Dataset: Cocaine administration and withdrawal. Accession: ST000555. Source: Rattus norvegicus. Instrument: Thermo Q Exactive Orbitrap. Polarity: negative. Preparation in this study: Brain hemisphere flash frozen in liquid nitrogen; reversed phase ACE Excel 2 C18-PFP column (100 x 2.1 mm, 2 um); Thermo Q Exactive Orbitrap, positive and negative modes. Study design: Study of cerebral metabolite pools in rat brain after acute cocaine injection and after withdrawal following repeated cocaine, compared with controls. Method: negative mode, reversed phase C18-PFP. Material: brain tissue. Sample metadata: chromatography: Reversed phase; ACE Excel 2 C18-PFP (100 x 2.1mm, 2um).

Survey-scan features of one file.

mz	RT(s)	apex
395.2	110	1.9e4
712.0	110	9.4e3
721.2	110	7.6e3
589.0	110	6.1e3
652.9	110	1.5e4
419.2	110	1.0e4
187.1	111	1.0e4
153.1	111	7.4e3
374.2	111	6.8e3
759.2	111	1.9e4
443.2	111	1.4e4
444.2	111	7.7e3
436.2	112	3.0e4
454.2	112	2.7e4
341.0	112	1.5e4
270.0	112	1.2e4
352.1	113	2.3e4
286.2	113	7.7e3
309.1	113	7.3e3
542.0	113	1.2e4
381.3	113	6.3e3
499.2	114	2.0e4
356.1	114	1.2e4
285.0	114	8.5e3
526.3	115	1.7e4
331.2	115	1.2e4
296.2	115	1.1e4
551.2	115	1.4e4
332.2	115	6.9e3
239.1	115	5.9e3
218.1	115	2.9e4
215.1	115	1.9e4
491.0	115	1.6e4
219.3	115	1.5e4
596.3	115	1.2e4
231.2	115	1.0e4
385.2	115	9.9e3
315.2	115	8.8e3
318.1	115	8.1e3
617.3	115	6.2e3
